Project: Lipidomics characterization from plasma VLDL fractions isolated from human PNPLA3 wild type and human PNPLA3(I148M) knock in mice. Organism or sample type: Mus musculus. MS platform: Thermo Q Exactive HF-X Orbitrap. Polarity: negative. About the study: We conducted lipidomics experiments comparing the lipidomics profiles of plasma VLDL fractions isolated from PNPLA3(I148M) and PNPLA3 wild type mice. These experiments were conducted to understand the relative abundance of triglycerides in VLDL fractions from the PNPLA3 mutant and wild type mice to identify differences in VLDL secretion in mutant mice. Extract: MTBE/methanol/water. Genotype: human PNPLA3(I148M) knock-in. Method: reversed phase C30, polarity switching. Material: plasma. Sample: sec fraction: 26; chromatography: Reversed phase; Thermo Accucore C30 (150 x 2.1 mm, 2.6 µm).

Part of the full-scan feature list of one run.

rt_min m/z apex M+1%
6.73 224.9854 1.3e5 -
6.73 325.1845 9.2e4 -
6.73 736.5860 7.8e4 -
6.73 343.1240 6.6e4 -
6.78 362.9417 7.1e4 -
6.78 582.8840 6.9e4 -
6.79 494.8529 7.7e4 -
6.79 347.8760 7.3e4 -
6.79 230.0416 6.7e4 -
6.81 371.8764 7.6e4 -
6.82 357.9047 8.2e4 -
6.82 249.1203 7.8e4 -
6.82 346.8846 7.6e4 -
6.82 838.9491 7.5e4 -
6.83 235.9192 6.8e4 -
6.86 346.9973 7.6e4 -
6.86 571.8939 7.3e4 -
6.88 201.0988 7.5e4 -
6.88 262.9896 7.3e4 -
6.91 248.8281 1.0e5 -
6.92 248.9494 2.5e5 -
6.92 249.2137 9.8e4 -
6.92 367.1354 7.4e4 -
6.94 236.9298 8.8e4 -
6.94 244.1139 6.6e4 -
6.95 378.9326 8.0e4 -
6.95 838.9492 7.3e4 -
6.95 544.8466 7.0e4 -
6.98 249.1166 9.0e4 -
6.98 267.0679 7.1e4 -
7.03 596.3948 2.0e5 50
7.03 247.7946 8.1e4 -
7.06 727.6497 8.7e4 -
7.07 686.7904 6.6e4 -
7.10 248.9369 1.3e5 -
7.10 325.1845 6.8e4 -
7.11 225.9082 8.8e4 -
7.13 201.0988 7.3e4 -
7.16 426.8861 7.4e4 -
7.17 243.0604 7.8e4 -
7.17 548.8832 7.2e4 -
7.19 249.0511 2.8e5 -
7.19 224.9850 1.3e5 -
7.20 815.6051 7.3e4 -
7.20 571.8934 7.2e4 -
7.22 581.3639 1.9e5 36
7.22 533.2928 1.3e5 -
7.22 601.2796 7.0e4 -
7.23 376.0680 6.6e4 -
7.25 248.8265 8.3e4 -
7.25 670.8383 8.0e4 -
7.25 573.8916 7.5e4 -
7.25 519.9197 7.5e4 -
7.26 236.9297 1.2e5 -
7.26 621.8683 8.7e4 -
7.26 250.1604 8.7e4 -
7.26 235.9192 7.5e4 -
7.26 619.8705 7.2e4 -
7.26 763.6049 7.1e4 -
7.28 472.9115 9.5e4 -
7.28 736.5864 8.8e4 -
7.28 353.9548 8.6e4 -
7.28 372.1139 7.9e4 -
7.28 394.8903 7.6e4 -
7.31 747.6183 2.6e5 21
7.31 249.9636 7.5e4 -
7.32 249.0097 1.5e5 -
7.32 743.5959 1.2e5 -
7.33 585.9098 7.3e4 -
7.35 224.9806 1.4e5 -
7.35 644.8047 7.3e4 -
7.36 735.5827 2.0e5 -
7.36 248.9369 1.6e5 -
7.36 587.9072 1.0e5 -
7.36 480.9607 7.4e4 -
7.38 762.6025 1.2e5 -
7.38 249.2138 9.8e4 -
7.38 589.9045 7.5e4 -
7.38 490.8591 7.2e4 -
7.38 396.8916 7.1e4 -
7.38 572.8220 7.0e4 -
7.39 371.8765 7.0e4 -
7.39 602.9160 6.5e4 -
7.41 359.1081 8.5e4 -
7.42 362.9415 7.7e4 -
7.42 343.1241 7.0e4 -
7.44 208.0725 9.1e4 -
7.44 212.9649 7.3e4 -
7.54 249.1183 9.7e4 -
7.57 548.9484 7.1e4 -
7.57 244.1140 7.0e4 -
7.57 598.9227 6.6e4 -
7.59 542.8534 8.2e4 -
7.59 736.5860 7.9e4 -
7.60 838.9490 7.2e4 -
7.60 486.9525 6.5e4 -
7.63 396.8916 6.9e4 -
7.64 793.6303 1.1e5 53
7.64 285.9095 6.8e4 -
7.66 262.9896 8.9e4 -
7.66 727.6501 8.8e4 -
7.67 248.9363 1.2e5 -
7.67 692.7800 8.0e4 -
7.69 548.8830 8.0e4 -
7.69 299.0981 7.3e4 -
7.69 844.9489 6.6e4 -
7.71 248.8300 1.2e5 -
7.71 311.1691 7.6e4 -
7.71 247.7946 7.1e4 -
7.72 249.0020 2.9e5 -
7.72 353.9551 8.6e4 -
7.72 372.1277 7.3e4 -
7.76 378.9326 8.4e4 -
7.78 670.8384 6.6e4 -
7.78 456.8982 6.6e4 -
7.81 249.1204 8.2e4 -
7.82 346.9973 8.9e4 -
7.82 294.9539 8.6e4 -
7.87 262.9898 7.1e4 -
7.94 249.1164 8.9e4 -
7.96 224.9820 1.4e5 -
7.99 210.8839 3.0e5 -
7.99 212.8817 2.4e5 -
7.99 233.9310 2.0e5 -
7.99 250.9807 9.9e4 -
7.99 236.9299 9.5e4 -
7.99 225.9081 6.8e4 -
8.00 392.8200 6.8e4 -
8.00 346.8599 6.8e4 -
8.02 346.8845 7.6e4 -
8.05 249.0146 1.1e5 -
8.05 508.8927 6.9e4 -
8.08 743.5965 8.7e4 -
8.11 262.9896 1.1e5 -
8.11 249.9637 8.4e4 -
8.12 285.9094 6.5e4 -
8.15 250.9805 7.2e4 -
8.15 542.8540 6.9e4 -
8.16 247.7945 9.9e4 -
8.16 688.7868 8.2e4 -
8.16 267.0679 7.6e4 -
8.16 237.0756 7.5e4 -
8.21 325.1844 8.3e4 -
8.22 493.3367 2.4e5 39
8.22 415.9251 7.4e4 -
8.24 378.9187 2.1e5 -
8.24 250.1604 8.9e4 -
8.28 353.9549 9.6e4 -
8.28 376.0679 7.6e4 -
8.30 224.9782 1.1e5 -
8.31 236.9297 7.8e4 -
8.33 224.9815 1.2e5 -
8.33 299.0979 7.8e4 -
8.34 590.8982 1.3e5 -
8.34 359.1084 9.7e4 -
8.34 556.8728 8.7e4 -
8.34 573.8916 7.1e4 -
8.36 244.1139 8.6e4 -
8.36 362.9416 7.2e4 -
8.37 552.9422 1.4e5 -
8.37 616.8706 1.2e5 -
8.37 540.9236 1.1e5 -
8.37 249.9639 1.0e5 -
8.37 311.1690 9.7e4 -
8.37 500.9065 9.2e4 -
8.37 542.8537 9.0e4 -
8.37 844.9481 8.9e4 -
8.37 514.9214 7.6e4 -
8.37 508.8943 7.4e4 -
8.37 486.9516 7.2e4 -
8.37 287.0695 6.9e4 -
8.37 571.8934 6.6e4 -
8.39 793.6306 2.2e5 40
8.39 538.9264 1.8e5 -
8.39 568.8924 1.5e5 -
8.39 534.9315 1.1e5 -
8.39 396.8915 9.1e4 -
8.39 621.8680 8.7e4 -
8.39 317.0966 8.4e4 -
8.39 554.9392 8.4e4 -
8.39 443.1511 7.3e4 -
8.39 357.0642 7.2e4 -
8.39 522.9102 7.1e4 -
8.39 636.8776 7.0e4 -
8.39 690.7841 6.9e4 -
8.40 383.0800 2.0e5 -
8.40 283.2649 9.5e4 -
8.40 294.9539 7.9e4 -
8.40 492.8561 7.6e4 -
8.40 304.9143 7.3e4 -
8.40 245.9890 7.3e4 -
8.40 357.1166 6.8e4 -
8.40 688.9577 6.6e4 -
8.42 668.8421 8.8e4 -
8.42 634.8810 8.3e4 -
8.43 346.9974 1.0e5 -
8.43 372.1140 8.3e4 -
8.43 548.8826 6.5e4 -
8.45 452.9232 8.5e4 -
8.46 369.8783 8.9e4 -
